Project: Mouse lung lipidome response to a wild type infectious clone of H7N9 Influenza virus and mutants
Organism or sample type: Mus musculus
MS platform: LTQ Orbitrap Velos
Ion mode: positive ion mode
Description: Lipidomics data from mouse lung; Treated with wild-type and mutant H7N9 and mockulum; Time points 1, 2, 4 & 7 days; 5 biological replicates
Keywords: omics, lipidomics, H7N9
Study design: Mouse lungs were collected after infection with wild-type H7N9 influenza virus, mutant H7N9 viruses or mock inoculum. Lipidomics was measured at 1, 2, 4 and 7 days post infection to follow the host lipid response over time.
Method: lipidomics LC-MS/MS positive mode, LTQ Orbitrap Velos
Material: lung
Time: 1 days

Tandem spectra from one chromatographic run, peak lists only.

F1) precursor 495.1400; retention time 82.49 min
[259.0273,100] [435.2603,4] [439.1754,28] [449.5403,2] [450.3914,2] [476.4898,5] [477.3796,11]

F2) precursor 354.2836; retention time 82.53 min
[103.0598,100] [175.0396,71] [336.3918,7] [337.2240,31]

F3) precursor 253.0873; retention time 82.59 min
[137.0803,3] [141.1514,2] [151.1250,3] [169.0446,9] [175.1258,3] [177.2047,4] [179.1981,3] [183.1535,3] [193.0438,17] [195.0850,23] [197.2063,4] [207.1990,9] [211.0230,100] [211.8109,6] [217.2496,6] [225.2033,2] [235.1747,60] [236.1284,4]

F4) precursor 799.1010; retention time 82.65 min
[184.0446,26] [411.2107,12] [429.1325,18] [524.5546,12] [593.4144,13] [605.0778,12] [617.1567,13] [657.6934,21] [669.6561,13] [710.7728,12] [711.7822,15] [725.5271,13] [738.1989,26] [739.0890,34] [739.7179,100] [740.6970,43] [741.5507,13] [754.7123,10] [755.6282,21] [771.7157,11] [780.7347,80] [781.6877,92]

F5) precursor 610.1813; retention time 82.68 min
[100.1117,4] [149.0441,15] [167.0544,3] [221.0831,29] [225.0414,3] [239.0938,13] [255.2305,2] [266.9981,4] [281.0499,14] [283.2618,12] [285.0083,32] [299.0603,19] [344.9738,5] [355.0681,100] [400.9828,9] [415.0341,10] [418.9932,7]

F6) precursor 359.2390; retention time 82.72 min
[122.8982,8] [137.0490,13] [197.1269,11] [211.0811,11] [229.1536,8] [247.2256,10] [260.1784,8] [269.0776,9] [271.1647,19] [285.2240,16] [296.1437,7] [299.1020,25] [299.9887,7] [303.1819,11] [313.2119,10] [314.2997,13] [316.1080,10] [317.1311,21] [323.2844,13] [341.2222,100] [342.2357,42] [359.2405,37]

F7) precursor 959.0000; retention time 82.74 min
[541.3922,12] [597.3408,12] [603.7688,15] [620.3947,18] [631.5305,18] [661.3148,13] [754.6243,17] [762.8003,12] [773.2197,27] [840.2091,21] [840.9440,13] [870.5745,19] [885.5542,14] [895.8746,12] [896.8646,14] [898.3499,33] [899.2479,39] [900.9008,64] [917.0182,13] [922.9519,17] [940.9075,100] [941.9426,55]

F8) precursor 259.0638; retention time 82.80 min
[114.8610,5] [145.1201,6] [147.0461,5] [150.0458,5] [151.0585,14] [157.0956,17] [159.0830,6] [160.1484,6] [161.1845,10] [173.1931,9] [177.1572,8] [185.0509,20] [189.2055,18] [198.2511,8] [199.1882,33] [201.2227,13] [213.2115,22] [217.1492,60] [227.1382,5] [229.0695,6] [241.2527,100] [242.2433,52]

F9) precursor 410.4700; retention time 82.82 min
[123.0175,13] [137.1639,5] [216.9986,78] [218.2168,5] [222.2310,5] [234.1651,5] [239.1859,7] [267.1207,10] [304.2421,5] [311.1579,9] [323.2843,7] [347.2464,5] [350.2899,30] [351.2849,13] [352.3629,16] [365.3761,14] [368.2271,9] [369.1635,8] [374.2356,11] [375.1539,11] [392.3224,100] [393.2838,66]

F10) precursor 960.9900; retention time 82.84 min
[351.1512,3] [649.7128,4] [704.6947,5] [712.5359,3] [718.6104,4] [723.4823,4] [756.7506,8] [771.7112,3] [775.6902,4] [798.6360,4] [814.6670,3] [815.7040,4] [877.9572,4] [897.8411,5] [900.7928,17] [901.6807,8] [902.9706,19] [924.8140,6] [925.9965,37] [926.7081,4] [942.8313,27] [943.8956,100]

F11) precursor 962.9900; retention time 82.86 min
[311.2791,24] [427.2465,9] [452.3445,10] [510.4291,8] [621.6409,8] [663.7166,11] [800.7103,8] [811.6007,9] [817.6436,10] [839.8574,9] [840.6018,8] [853.1196,9] [863.0070,14] [889.7803,9] [903.0930,27] [905.0614,42] [918.2509,8] [919.3291,12] [927.8163,19] [935.0294,13] [945.2102,38] [945.9642,100]

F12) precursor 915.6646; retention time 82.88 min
[469.3119,100] [470.4235,2] [483.4868,2] [753.6140,3] [797.8252,2] [827.7285,3] [829.8079,2] [841.5604,3] [855.7489,6] [857.0289,7] [857.8882,5] [879.9376,5] [897.6486,25] [898.8510,4]

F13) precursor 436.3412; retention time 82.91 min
[100.0969,41] [322.9250,6] [324.1028,3] [324.9971,3] [376.3974,4] [378.2992,2] [390.1325,3] [391.2928,100] [392.2158,3] [401.4096,3] [417.3889,3] [418.3489,19] [419.3681,9]

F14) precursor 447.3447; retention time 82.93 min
[85.1157,18] [99.0910,18] [141.0796,82] [149.0090,7] [289.0771,100] [289.6882,4] [307.1717,36] [307.8229,3]

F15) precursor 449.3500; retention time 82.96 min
[95.0851,54] [106.1416,32] [109.1008,98] [123.0808,50] [123.1165,86] [137.1325,40] [149.0228,100] [150.0243,89] [151.0259,47] [163.0710,35] [182.2359,41] [219.0950,31] [224.9453,40] [299.0078,38] [315.8990,33] [361.3051,74] [387.3142,37] [397.6998,45] [431.3521,72]

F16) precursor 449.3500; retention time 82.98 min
[85.0970,22] [86.0652,8] [99.0965,20] [100.1122,14] [141.1005,62] [142.1722,50] [143.1206,13] [149.0948,9] [289.1120,33] [290.1710,77] [291.1635,100] [307.1970,10] [308.2628,21] [309.1921,25] [361.4065,5] [389.3524,19] [391.1754,12] [413.4496,7] [430.4331,8] [431.3717,74] [432.3944,13] [433.2091,6]

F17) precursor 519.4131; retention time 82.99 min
[181.1602,7] [195.0565,7] [255.1456,11] [281.0782,7] [283.1972,7] [325.0581,7] [327.2333,10] [387.2568,12] [431.4141,8] [445.3328,17] [456.7763,6] [459.4062,34] [460.3353,7] [461.2977,27] [473.4294,12] [474.3448,10] [483.2929,9] [484.2509,6] [500.3905,13] [501.4245,100] [502.4294,24] [503.3819,9]

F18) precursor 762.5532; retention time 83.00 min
[100.1118,100] [184.0724,77] [185.0760,3] [495.2635,8] [551.3258,14] [607.3890,11] [663.4493,3]

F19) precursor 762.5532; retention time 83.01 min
[183.9983,17] [577.6100,3] [607.4272,9] [663.4755,100] [664.4441,4] [702.1982,3] [704.3494,2] [743.7493,3] [744.7013,6]

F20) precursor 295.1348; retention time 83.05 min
[109.1077,4] [123.1557,6] [137.0913,6] [149.1923,9] [159.0878,4] [177.1153,5] [179.1533,4] [181.0826,6] [193.1312,4] [207.0316,12] [219.2418,5] [221.1306,6] [235.1133,16] [237.0355,100] [238.1300,5] [249.1881,11] [253.2151,6] [259.1869,11] [267.2120,6] [276.3432,6] [277.1908,90] [278.1846,10]

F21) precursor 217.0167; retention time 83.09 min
[99.1097,2] [114.0825,6] [121.1260,3] [131.0547,2] [145.0142,7] [147.1189,8] [155.0936,48] [157.0840,100] [158.0563,34] [159.1250,18] [160.0582,4] [161.1620,17] [171.0864,7] [172.1011,3] [173.1763,45] [175.1806,25] [176.1153,50] [176.9305,4] [185.1537,3] [189.1856,4] [199.0417,79] [200.1401,17]

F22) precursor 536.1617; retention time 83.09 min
[100.1117,5] [147.0648,4] [149.0441,55] [167.0544,13] [221.0830,11] [223.0623,10] [225.0424,4] [239.0938,5] [281.0497,73] [299.0603,100] [302.9067,2] [320.9167,3] [326.9632,6] [341.0165,8] [344.9746,23] [358.8437,2] [359.0268,15] [415.0346,44] [417.8554,12] [476.8683,12] [494.8800,2] [503.1044,3]

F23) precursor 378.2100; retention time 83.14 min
[97.0644,62] [123.0801,67] [239.1468,35] [260.8987,38] [305.2495,33] [342.2372,63] [359.2650,36] [360.2524,100] [360.2964,62]

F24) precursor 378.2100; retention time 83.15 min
[99.0396,13] [100.1222,13] [113.0788,9] [115.0977,9] [123.0530,14] [137.0576,8] [141.1062,9] [178.9312,9] [248.1705,12] [290.2365,9] [315.1569,13] [318.3190,29] [319.0803,21] [320.1019,23] [321.1911,9] [333.2808,15] [334.1314,10] [336.1410,8] [343.1121,25] [359.3038,28] [360.2491,100] [361.1473,61]

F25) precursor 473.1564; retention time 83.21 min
[100.1121,4] [103.0748,16] [104.0776,3] [109.1009,3] [116.9676,37] [123.0412,11] [134.9784,3] [181.0822,7] [183.0605,2] [195.0349,100] [197.0778,4] [209.0765,7] [211.0943,2] [237.0822,12] [237.1444,4] [255.1201,5] [267.1189,6] [296.9402,9] [313.1589,3] [341.1567,5] [361.1546,14] [417.2193,6]

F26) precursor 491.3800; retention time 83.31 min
[309.2529,4] [329.3025,7] [333.1333,9] [345.3043,4] [375.3611,7] [377.2986,5] [379.2940,4] [391.3107,5] [392.3246,11] [403.2808,12] [417.3276,12] [428.1945,5] [431.3875,28] [433.4106,15] [435.3598,7] [445.5266,8] [446.3287,6] [449.9801,17] [455.3448,9] [473.3788,100] [474.4232,16] [482.9376,7]

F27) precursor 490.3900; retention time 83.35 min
[123.0334,15] [141.1697,13] [155.1401,9] [308.3365,11] [357.2434,10] [390.7709,9] [391.4491,73] [401.7476,18] [405.2956,8] [409.3132,10] [416.3513,15] [427.3718,12] [430.4190,21] [432.4294,16] [433.5018,14] [439.3914,9] [445.3755,56] [450.0994,18] [455.2419,24] [462.3584,17] [472.3114,100] [473.3449,67]

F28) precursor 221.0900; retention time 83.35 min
[90.9520,1] [102.9520,2] [104.9676,5] [116.9676,4] [118.9832,49] [132.9987,3] [136.9935,1] [160.9261,3] [161.0299,36] [179.0404,11] [221.0868,100]

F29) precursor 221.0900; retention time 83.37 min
[113.1323,2] [119.0301,2] [125.1063,3] [133.1305,3] [139.0681,4] [147.1244,7] [149.1472,11] [151.1350,4] [161.1188,39] [162.0225,3] [163.1851,17] [164.1599,2] [165.0811,16] [175.1882,12] [177.1369,5] [179.1702,14] [179.9922,9] [193.0824,10] [203.0860,100] [204.0599,9] [205.2387,2]

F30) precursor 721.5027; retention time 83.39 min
[90.1107,4] [106.1469,4] [107.1413,5] [123.0420,6] [184.0723,100] [185.0768,16] [351.3720,4] [363.0666,4] [543.6675,5] [625.8640,6]

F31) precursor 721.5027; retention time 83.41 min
[184.0297,24] [489.3277,10] [491.4163,11] [515.3480,12] [517.4379,10] [575.4778,16] [578.6584,12] [591.4610,19] [597.5044,16] [603.5751,12] [605.5177,13] [607.4854,19] [623.6042,20] [627.5667,11] [647.4572,23] [659.6992,10] [661.5337,90] [663.4590,28] [665.5101,11] [685.4189,12] [703.4783,100] [704.8115,12]

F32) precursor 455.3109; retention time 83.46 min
[193.0893,13] [209.0663,29] [223.1433,11] [236.9336,12] [249.1826,10] [253.1759,12] [267.1610,21] [295.1185,14] [315.2735,15] [323.2134,21] [325.1365,17] [329.2446,37] [337.2848,11] [367.2106,16] [381.2932,31] [395.2007,52] [397.2690,25] [399.2366,10] [409.3900,15] [419.3553,19] [437.3734,100] [438.4486,35]

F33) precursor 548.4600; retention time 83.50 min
[305.1273,14] [306.1190,13] [418.3784,24] [447.4864,7] [448.5426,23] [449.4857,44] [460.4415,8] [474.3441,8] [475.4166,31] [485.3719,9] [488.3441,38] [489.2755,19] [490.3850,35] [491.1530,16] [503.5972,13] [506.5013,7] [512.4551,16] [513.3871,11] [529.6415,12] [530.5082,100] [531.4062,55] [532.0524,10]

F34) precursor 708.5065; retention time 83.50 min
[100.1118,5] [184.0725,12] [185.0756,2] [374.8520,3] [430.7930,4] [439.2035,4] [448.8031,19] [495.2633,68] [513.8972,3] [514.8863,28] [516.9006,12] [532.8959,8] [540.8831,13] [542.8818,12] [550.9095,6] [551.3259,100] [558.9496,9] [607.3884,57] [621.8090,2] [622.8044,17] [663.4504,11] [708.5079,3]

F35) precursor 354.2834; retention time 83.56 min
[103.0359,100] [175.0877,71] [336.3650,8] [337.2365,30]

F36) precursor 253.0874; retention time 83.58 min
[95.0853,3] [100.1117,8] [108.9261,70] [109.1009,4] [116.9676,10] [121.1009,3] [123.1163,2] [126.9366,14] [132.9624,21] [137.0958,3] [149.1317,4] [150.9549,2] [150.9727,5] [168.9833,100] [179.0667,4] [193.1578,2] [195.0348,6] [195.0996,4] [211.0298,22] [211.1521,3] [217.1573,2] [235.1665,4]

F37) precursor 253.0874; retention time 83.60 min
[109.1071,3] [111.1386,4] [115.1297,3] [123.1491,6] [151.0790,4] [155.2032,2] [161.1396,3] [168.9663,10] [175.1529,4] [179.1403,5] [181.2149,2] [189.1253,2] [193.0298,20] [195.0270,29] [195.9589,3] [197.1438,3] [209.9499,2] [211.0290,100] [217.1627,16] [225.2200,4] [235.1826,78] [236.2215,6]

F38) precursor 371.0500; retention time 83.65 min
[100.1335,4] [106.1001,4] [111.0863,5] [128.9483,24] [146.9342,25] [194.9786,20] [239.1671,5] [241.1365,27] [253.1543,7] [255.1535,7] [259.0911,100] [268.2151,10] [269.1129,4] [283.0601,7] [295.0313,12] [310.9431,20] [313.1541,7] [328.9584,96] [352.3665,19] [353.1911,42] [354.4331,15] [355.0933,59]

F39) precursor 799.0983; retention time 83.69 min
[184.0818,16] [429.1632,12] [517.4257,13] [524.6251,16] [525.4863,15] [553.5453,11] [604.9865,21] [657.7644,16] [681.6281,11] [710.8518,12] [711.7229,15] [723.4664,14] [737.7211,13] [738.9918,19] [739.6335,87] [740.7789,46] [741.7639,17] [755.5782,29] [756.5997,14] [763.7726,16] [780.7670,60] [781.7959,100]

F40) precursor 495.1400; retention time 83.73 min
[259.0636,100] [383.1387,6] [439.2010,20]

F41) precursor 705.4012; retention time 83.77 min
[184.1005,4] [259.0269,71] [443.2254,3] [453.2744,3] [469.3358,100] [470.1910,4] [543.4772,2] [545.2859,2] [573.4460,4] [575.4173,3] [579.4390,15] [589.4986,2] [617.4319,3] [631.4938,3] [643.6385,2] [645.6161,12] [647.4651,4] [661.6806,3] [669.8145,5] [686.8914,11] [687.6826,18] [688.7048,5]

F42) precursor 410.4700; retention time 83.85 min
[100.1316,7] [123.0329,7] [199.1574,5] [216.9958,76] [222.2465,5] [279.2720,5] [280.2337,7] [311.1909,6] [335.2578,6] [336.3542,9] [349.3577,5] [350.2953,28] [351.1427,11] [352.1818,16] [353.2558,7] [365.3893,13] [368.2921,6] [369.1717,13] [374.4352,7] [375.3754,7] [392.3326,100] [393.3703,61]

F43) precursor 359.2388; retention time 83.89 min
[123.0611,19] [137.0518,7] [191.2044,7] [197.0704,11] [211.1495,12] [213.1231,8] [217.1018,7] [227.1976,7] [237.1348,8] [247.2581,11] [255.1487,10] [271.1743,32] [277.2108,7] [285.2509,14] [299.1436,45] [301.1700,19] [303.2675,9] [314.2727,13] [317.1200,17] [323.2268,17] [341.2641,100] [342.2346,35]

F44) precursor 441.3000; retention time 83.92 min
[209.0982,9] [251.2080,13] [253.1441,12] [259.1024,8] [267.2063,9] [269.0429,17] [283.2199,22] [287.2208,10] [309.1547,16] [311.1818,29] [315.2561,17] [353.2290,20] [367.2014,20] [381.3420,47] [383.2523,9] [395.3103,15] [396.3575,13] [405.3638,20] [406.4127,9] [422.7069,11] [423.3291,100] [424.3872,29]

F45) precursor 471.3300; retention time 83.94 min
[209.1724,13] [267.1107,14] [270.2725,34] [271.2126,53] [281.0835,21] [297.2798,16] [309.2686,14] [311.0731,27] [323.2353,16] [325.1299,13] [330.2332,19] [331.2418,25] [339.2675,19] [341.0863,18] [369.2798,12] [383.1461,25] [397.2272,21] [411.3423,48] [413.2467,36] [415.3042,12] [453.3425,100] [454.2964,61]

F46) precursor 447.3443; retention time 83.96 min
[85.0996,17] [99.0538,15] [141.0668,66] [149.0049,4] [289.1100,100] [307.1422,33] [431.1932,3]

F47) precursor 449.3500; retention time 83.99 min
[95.0852,8] [101.9909,4] [109.1010,11] [123.0797,6] [123.1165,10] [135.1028,4] [149.0231,9] [150.0249,6] [197.9062,4] [253.8622,5] [266.0279,4] [318.7835,4] [335.1824,7] [349.8344,4] [366.8783,6] [431.3523,6] [449.3552,100]

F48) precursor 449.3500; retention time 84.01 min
[86.1000,17] [141.1163,84] [142.0703,64] [143.1060,12] [149.0029,9] [289.0940,39] [290.1187,100] [291.1220,98] [307.2521,13] [308.2347,32] [309.1710,48] [333.2661,5] [361.3617,9] [389.2839,37] [391.4018,14] [403.3747,13] [405.1746,6] [413.3472,8] [430.4206,5] [431.3641,79] [432.2713,11] [433.2414,5]

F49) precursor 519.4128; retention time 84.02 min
[237.1712,7] [255.0967,7] [311.1874,6] [313.2080,6] [327.3411,11] [329.2037,7] [403.1857,8] [420.3749,8] [431.3194,9] [445.4021,17] [457.4396,9] [459.3103,38] [460.4530,10] [461.3929,20] [473.4754,7] [474.4614,12] [475.4528,7] [477.2386,7] [483.4698,6] [500.5066,11] [501.4471,100] [502.4616,20]

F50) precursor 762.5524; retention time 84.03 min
[100.1118,100] [124.9993,2] [184.0724,84] [185.0763,4] [495.2636,7] [551.3255,14] [607.3885,10] [663.4498,3]

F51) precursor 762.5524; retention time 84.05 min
[184.0236,16] [577.6089,4] [607.4271,9] [663.5242,100] [664.5454,3] [704.7059,2] [743.9550,3] [744.9408,7] [745.7756,2]

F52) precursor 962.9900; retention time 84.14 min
[293.0850,10] [440.2817,9] [561.5463,8] [585.7214,8] [604.6248,10] [652.8277,8] [697.4491,8] [745.7653,10] [800.9778,9] [812.8883,13] [821.7994,12] [874.8965,11] [899.8759,9] [902.7570,26] [904.9529,64] [905.6279,15] [916.9424,9] [926.9902,14] [928.0004,52] [932.9036,11] [945.0190,38] [945.9180,100]

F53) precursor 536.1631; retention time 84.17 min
[100.1117,5] [147.0648,4] [149.0441,54] [167.0546,10] [221.0831,12] [223.0624,10] [225.0412,4] [239.0931,5] [281.0498,74] [299.0604,100] [302.9084,2] [320.9178,2] [322.9151,2] [326.9637,6] [341.0159,9] [344.9745,23] [358.8429,2] [359.0268,16] [415.0348,45] [417.8546,10] [476.8688,16] [494.8786,2]

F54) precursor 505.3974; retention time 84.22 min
[181.1913,5] [211.0644,5] [265.0856,6] [279.2831,6] [281.1683,12] [311.1458,7] [405.4054,5] [416.6934,7] [417.4238,9] [429.2765,9] [431.2299,10] [445.4370,28] [447.1692,26] [448.1765,6] [449.2174,6] [459.3483,10] [460.3463,9] [469.3979,5] [486.4590,8] [487.5152,100] [488.3309,20] [496.8179,12]

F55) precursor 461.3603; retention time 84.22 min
[95.0860,2] [100.1119,7] [101.1163,3] [123.0410,3] [134.8487,2] [137.0563,3] [137.1573,2] [146.8157,2] [149.0226,100] [181.0820,4] [255.1190,15] [269.1346,6] [313.1601,4] [329.1556,4] [387.1706,9] [389.2508,3]

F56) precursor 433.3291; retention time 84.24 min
[85.0895,33] [99.0625,15] [127.0717,58] [141.0735,58] [148.9339,23] [167.0237,4] [208.9845,4] [210.9850,6] [239.0420,3] [275.0628,100] [289.0434,99] [293.1476,27] [307.1280,23] [319.0488,7] [320.8378,50] [321.7873,5] [322.8614,36] [345.1755,5] [373.3024,6] [375.2637,3] [415.2558,29] [416.1960,9]

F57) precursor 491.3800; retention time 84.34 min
[123.0494,4] [255.1479,7] [329.1958,4] [333.3181,6] [341.1590,4] [365.3231,4] [391.3491,8] [392.3268,12] [403.2945,16] [417.3863,9] [429.4171,7] [431.3226,39] [433.1948,23] [435.2004,11] [443.3797,5] [445.3916,7] [446.3825,11] [449.8800,15] [455.3030,14] [473.2990,100] [474.3546,20] [482.9843,8]

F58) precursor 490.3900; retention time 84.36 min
[279.1455,7] [360.3625,9] [390.3287,8] [391.2617,76] [401.3732,7] [402.3389,10] [416.3495,6] [427.3835,11] [430.2459,29] [431.3679,11] [432.4129,19] [444.3413,7] [445.3945,56] [446.2785,8] [450.0482,15] [453.1737,9] [454.1539,7] [455.2032,16] [460.9868,6] [472.3269,100] [473.3135,54] [481.7557,6]

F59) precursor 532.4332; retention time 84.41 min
[123.0535,4] [270.2276,4] [402.3691,4] [403.3509,4] [416.1669,5] [433.3886,36] [444.4513,6] [445.3524,5] [447.3626,5] [458.3486,4] [469.3237,4] [471.5507,4] [472.4323,17] [473.4470,4] [474.3270,9] [475.5296,4] [481.7640,4] [488.7598,9] [497.3648,10] [514.4370,43] [515.3874,100] [516.2089,6]

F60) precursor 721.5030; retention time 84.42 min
[109.0999,5] [120.9702,6] [123.0411,7] [127.1315,4] [181.0835,10] [184.0723,100] [185.0768,18] [197.0759,6] [214.8250,5] [221.1428,5] [254.1544,5] [311.1895,6] [325.9437,5] [574.6855,5] [576.3416,5] [681.1494,5] [693.0798,5]
